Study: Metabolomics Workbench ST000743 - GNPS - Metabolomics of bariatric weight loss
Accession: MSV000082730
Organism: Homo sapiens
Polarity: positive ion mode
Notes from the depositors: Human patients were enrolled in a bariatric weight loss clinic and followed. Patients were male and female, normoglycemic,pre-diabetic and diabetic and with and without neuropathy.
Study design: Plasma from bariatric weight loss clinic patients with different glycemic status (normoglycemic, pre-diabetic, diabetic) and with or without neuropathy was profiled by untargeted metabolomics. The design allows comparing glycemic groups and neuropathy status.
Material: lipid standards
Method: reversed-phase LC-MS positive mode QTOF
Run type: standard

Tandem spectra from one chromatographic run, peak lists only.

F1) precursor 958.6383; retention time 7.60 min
663.452   1.000
680.481   0.247
607.394   0.103
958.629   0.049
551.324   0.036

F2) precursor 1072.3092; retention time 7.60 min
1072.310   1.000
371.101   0.164
355.070   0.156
1037.275   0.136
445.121   0.119
429.088   0.110
503.107   0.057
341.018   0.040
281.051   0.040
519.140   0.023
577.128   0.017
266.999   0.012
1021.236   0.010
415.038   0.010

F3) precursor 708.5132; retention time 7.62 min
708.509   1.000
663.453   0.369
607.391   0.151
551.331   0.121
495.268   0.067
439.205   0.029
593.569   0.015
495.303   0.008

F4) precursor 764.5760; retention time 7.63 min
764.574   1.000
579.535   0.267
102.128   0.134
663.452   0.045
184.074   0.018
607.392   0.012
762.137   0.009
551.333   0.009
101.107   0.006
185.075   0.006

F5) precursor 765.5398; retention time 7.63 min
580.537   1.000
102.128   0.566
664.458   0.265
579.533   0.121
103.131   0.098
663.452   0.081
552.334   0.061
608.403   0.048
184.074   0.041
763.128   0.034
551.332   0.031
496.267   0.029

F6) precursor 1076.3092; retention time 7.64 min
1076.308   1.000
686.438   0.159
685.432   0.114
1041.273   0.104
447.125   0.046
373.100   0.043
357.066   0.034
430.089   0.034
431.088   0.033
355.075   0.031
372.103   0.029
371.103   0.028
445.118   0.023
344.012   0.020

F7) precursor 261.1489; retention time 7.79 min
99.980   1.000
201.058   0.644
98.977   0.613
243.133   0.404
141.001   0.385
159.029   0.245
139.994   0.230
201.018   0.184
158.997   0.123
140.002   0.115
59.064   0.100
201.039   0.092
200.053   0.092
102.968   0.066

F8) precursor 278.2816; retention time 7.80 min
149.022   1.000
158.014   0.689
205.085   0.463
98.975   0.360
243.121   0.137
261.249   0.130
218.039   0.065
121.027   0.048

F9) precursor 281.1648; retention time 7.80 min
151.028   1.000
150.026   0.870
149.022   0.679
281.166   0.352
207.093   0.221
206.091   0.087
123.033   0.045
122.031   0.043
121.029   0.042
205.084   0.040
65.042   0.020

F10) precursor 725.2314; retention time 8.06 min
725.234   1.000
665.458   0.202
335.127   0.158
59.062   0.107
413.268   0.082
609.406   0.032
664.445   0.031
608.387   0.021
664.479   0.019
663.441   0.007
553.329   0.007
552.343   0.007

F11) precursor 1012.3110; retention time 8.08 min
1012.308   1.000
429.090   0.112
355.071   0.105
371.103   0.093
963.254   0.083
503.108   0.068
445.122   0.060
341.018   0.034
237.078   0.033
281.054   0.028
977.267   0.024
963.210   0.014
947.189   0.012
519.137   0.011

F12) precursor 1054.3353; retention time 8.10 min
1054.332   1.000
1024.331   0.068
971.437   0.046
994.398   0.036
429.083   0.028
971.490   0.025
810.566   0.023
1036.294   0.021
992.588   0.021
972.573   0.021
1037.489   0.017
1024.201   0.017
1024.456   0.017
1023.381   0.017

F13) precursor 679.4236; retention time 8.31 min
511.244   1.000
623.370   0.555
567.306   0.444
455.181   0.135
581.542   0.069
399.122   0.041

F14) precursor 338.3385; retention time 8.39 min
59.063   1.000
338.342   0.704
60.065   0.176
60.083   0.165
321.319   0.056
149.024   0.048
279.157   0.044
256.262   0.042
321.198   0.041
280.097   0.032
205.082   0.032
88.112   0.022

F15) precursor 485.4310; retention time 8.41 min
485.429   1.000
59.063   0.204
468.454   0.048
467.303   0.048
407.261   0.045
383.112   0.040
327.284   0.040
383.126   0.031
311.047   0.028
468.417   0.027
88.114   0.027
384.238   0.025
301.142   0.025
468.347   0.024

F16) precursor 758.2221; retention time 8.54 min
758.224   1.000
281.051   0.123
503.106   0.112
429.090   0.071
341.019   0.056
355.070   0.041
415.038   0.039
221.084   0.026
147.065   0.012
326.966   0.010
207.032   0.010
295.103   0.006
266.999   0.005
755.801   0.005

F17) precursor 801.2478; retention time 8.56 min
801.254   1.000
139.121   0.056
59.062   0.048
700.490   0.038
531.186   0.036
678.910   0.022
392.267   0.020
784.488   0.016
757.494   0.016
723.179   0.015
592.921   0.014
531.214   0.013
743.426   0.012
742.495   0.012

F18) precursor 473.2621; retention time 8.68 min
413.268   1.000
301.141   0.210
415.266   0.121
59.062   0.094
454.859   0.070
456.345   0.040
352.860   0.035
347.169   0.035

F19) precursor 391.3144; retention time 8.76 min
149.023   1.000
167.034   0.141
279.159   0.092
71.087   0.029
113.133   0.027
261.149   0.026

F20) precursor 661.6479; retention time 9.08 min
626.615   1.000
661.651   0.150
360.352   0.075
346.339   0.067
644.625   0.031
301.142   0.029

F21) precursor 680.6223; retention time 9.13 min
680.623   1.000
663.455   0.550
607.391   0.144
551.328   0.097
495.266   0.076
439.206   0.015

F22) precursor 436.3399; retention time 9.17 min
436.345   1.000
391.286   0.398
149.024   0.356
377.128   0.291
419.304   0.132
279.160   0.092
261.047   0.072
217.052   0.052
167.036   0.051
88.116   0.040
261.156   0.036
419.348   0.032
235.061   0.032
113.135   0.027

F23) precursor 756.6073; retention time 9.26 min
756.606   1.000
696.582   0.286
337.242   0.141
397.291   0.020
416.310   0.006
635.545   0.006

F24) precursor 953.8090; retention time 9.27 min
640.628   1.000
675.664   0.460
279.159   0.341
953.796   0.088
205.086   0.081
360.348   0.055
149.022   0.038
857.552   0.036
658.621   0.035
676.691   0.029
893.578   0.027
893.488   0.026
681.610   0.025
846.531   0.024

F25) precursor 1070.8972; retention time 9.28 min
1070.892   1.000
680.618   0.925
413.266   0.828
663.447   0.032

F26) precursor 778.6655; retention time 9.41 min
778.659   1.000
743.623   0.992
473.330   0.229
761.633   0.175
221.047   0.135
725.615   0.092
491.337   0.051
461.292   0.050
237.043   0.045
760.654   0.041
731.592   0.035
713.582   0.032
489.326   0.032
579.539   0.025

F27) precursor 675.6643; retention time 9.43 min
640.627   1.000
675.668   0.142
360.351   0.132

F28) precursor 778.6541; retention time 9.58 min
743.622   1.000
778.663   0.902
473.332   0.214
761.631   0.179
221.048   0.129
725.616   0.075
491.346   0.054
461.293   0.052
237.042   0.044
489.330   0.042
760.656   0.031
731.582   0.030
193.015   0.025
209.013   0.024

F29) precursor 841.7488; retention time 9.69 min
841.761   1.000
355.069   0.179
371.100   0.167
794.556   0.097
429.089   0.089
764.500   0.085
737.442   0.083
281.051   0.083
776.544   0.076
445.123   0.076
341.020   0.071
356.071   0.066
781.493   0.051
446.125   0.043

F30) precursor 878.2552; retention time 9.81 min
878.257   1.000
371.102   0.520
355.071   0.501
429.093   0.240
445.120   0.232
281.051   0.186
341.019   0.138
297.082   0.093
223.062   0.081
266.997   0.073
503.110   0.057
519.132   0.032
221.085   0.023
372.104   0.022

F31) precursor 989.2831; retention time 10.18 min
989.283   1.000
371.101   0.367
355.071   0.345
445.121   0.204
429.090   0.185
281.051   0.113
341.018   0.096
503.106   0.059
266.999   0.043
223.064   0.034
519.140   0.034
297.084   0.033
888.231   0.032
356.073   0.022

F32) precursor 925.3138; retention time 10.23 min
865.552   1.000
743.442   0.525
865.584   0.433
371.104   0.349
865.414   0.333
847.397   0.264
840.693   0.263
742.843   0.247
721.468   0.243
865.183   0.200
865.428   0.200
865.607   0.200
821.126   0.195
743.486   0.185

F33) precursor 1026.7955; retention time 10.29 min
1026.792   1.000
355.070   0.273
371.101   0.269
445.120   0.160
429.091   0.135
341.017   0.085
281.051   0.083
356.073   0.067
372.102   0.063
446.120   0.045
503.105   0.034
267.000   0.034
430.087   0.030
223.062   0.023

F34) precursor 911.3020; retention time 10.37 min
911.313   1.000
607.856   0.189
608.861   0.166
606.849   0.164
609.866   0.134
610.873   0.115
611.883   0.081
612.888   0.044
613.893   0.018
605.844   0.011

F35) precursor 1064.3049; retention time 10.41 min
1064.306   1.000
922.309   0.223
921.298   0.172
371.101   0.121
355.070   0.091
445.122   0.070
429.092   0.068
924.336   0.064
1004.284   0.050
1023.263   0.045
924.298   0.043
372.101   0.040
341.016   0.034
356.067   0.030

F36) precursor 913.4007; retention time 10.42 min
609.869   1.000
610.874   0.903
608.861   0.890
611.880   0.657
612.887   0.421
613.892   0.194
607.855   0.109
910.408   0.030
614.894   0.024

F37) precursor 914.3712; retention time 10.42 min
610.874   1.000
609.867   0.921
611.879   0.849
612.886   0.582
613.893   0.264
608.861   0.141
614.894   0.041
911.411   0.039

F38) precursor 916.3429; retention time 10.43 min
916.340   1.000
611.879   0.700
612.885   0.677
613.892   0.440
610.875   0.177
614.896   0.086
913.414   0.037
609.869   0.015

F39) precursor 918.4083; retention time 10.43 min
613.891   1.000
612.885   0.340
614.898   0.333
615.895   0.067
611.899   0.059
915.424   0.045
615.520   0.037

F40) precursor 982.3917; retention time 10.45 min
982.399   1.000
924.315   0.779
922.286   0.243
923.323   0.233
922.316   0.138
923.297   0.129
88.111   0.113
613.868   0.041
979.073   0.030
979.166   0.030

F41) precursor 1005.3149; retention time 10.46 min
923.301   1.000
920.293   0.176
920.255   0.030

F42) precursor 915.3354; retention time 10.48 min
915.337   1.000
611.882   0.320
610.875   0.300
612.887   0.199
613.893   0.076
609.869   0.031
614.896   0.011
912.419   0.007

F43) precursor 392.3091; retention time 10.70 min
149.023   1.000
150.026   0.529
167.034   0.139
280.163   0.091
168.037   0.070
279.159   0.053
71.087   0.035
113.133   0.029
262.152   0.024
57.072   0.021

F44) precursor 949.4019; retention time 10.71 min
949.409   1.000
644.947   0.242
645.947   0.140
612.888   0.112
613.883   0.044
646.960   0.028
613.913   0.021
643.937   0.017
643.955   0.012
913.387   0.011
614.898   0.010
887.323   0.006
763.085   0.006
743.461   0.006

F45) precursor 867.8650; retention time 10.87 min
580.538   1.000
579.535   0.776
582.483   0.199
582.121   0.076
253.254   0.046
865.056   0.045
578.694   0.036
581.926   0.030
254.257   0.026

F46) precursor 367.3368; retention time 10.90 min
88.113   1.000
89.116   0.345
367.337   0.195
322.309   0.032

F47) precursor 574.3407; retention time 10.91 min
279.161   1.000
149.024   0.414
205.085   0.338
574.338   0.053
296.184   0.039

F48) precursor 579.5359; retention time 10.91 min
579.536   1.000
301.141   0.569
253.252   0.016

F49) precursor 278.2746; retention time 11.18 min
149.023   1.000
158.012   0.978
205.087   0.520
98.975   0.389
218.069   0.143
261.241   0.067
218.035   0.061
243.121   0.037
159.009   0.029
121.030   0.022

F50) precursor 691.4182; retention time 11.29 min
413.266   1.000
691.418   0.358
301.141   0.319

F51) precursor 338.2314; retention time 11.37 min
59.063   1.000
60.065   0.205
60.083   0.197
149.024   0.098
279.161   0.068
303.305   0.041
205.086   0.037
321.317   0.036
278.944   0.032
88.111   0.030
256.266   0.030
303.177   0.027
321.269   0.024
280.104   0.024

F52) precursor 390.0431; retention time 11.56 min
355.073   1.000
294.908   0.700
149.023   0.601
355.286   0.522
276.895   0.384
373.249   0.342
346.025   0.315
355.246   0.290
88.114   0.188
355.221   0.145
373.288   0.134
167.036   0.099
348.980   0.086
329.957   0.084

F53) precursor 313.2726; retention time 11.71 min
149.023   1.000
91.055   0.752
205.085   0.297
313.269   0.168
269.034   0.082
105.029   0.055
239.071   0.046
296.194   0.045
281.246   0.031
263.232   0.030
226.989   0.030
65.041   0.026
187.031   0.020

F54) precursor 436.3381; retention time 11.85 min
436.344   1.000
377.126   0.426
391.286   0.406
149.023   0.328
261.044   0.100
217.054   0.081
419.327   0.074
167.032   0.058
279.162   0.045
395.107   0.040
88.113   0.037
419.291   0.028
261.156   0.023
113.060   0.022

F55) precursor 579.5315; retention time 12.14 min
301.142   1.000
579.535   0.119

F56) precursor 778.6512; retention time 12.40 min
778.658   1.000
743.622   0.893
473.331   0.177
761.636   0.157
221.048   0.115
725.609   0.076
491.340   0.049
237.043   0.042
579.529   0.037
461.304   0.029
489.323   0.025
760.655   0.024
731.591   0.023
713.577   0.020

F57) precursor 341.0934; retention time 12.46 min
341.095   1.000
220.978   0.109
280.936   0.068
229.041   0.058
301.146   0.054
152.061   0.052
281.038   0.051
291.194   0.044
174.973   0.039
280.972   0.034
228.096   0.034
165.070   0.032
324.209   0.030
220.918   0.030

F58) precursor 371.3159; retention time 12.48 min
371.320   1.000
129.054   0.496
268.979   0.337
59.063   0.328
354.373   0.202
266.998   0.202
354.348   0.194
166.952   0.183
111.043   0.145
241.180   0.135
88.112   0.116
355.209   0.108
101.059   0.106
147.069   0.105
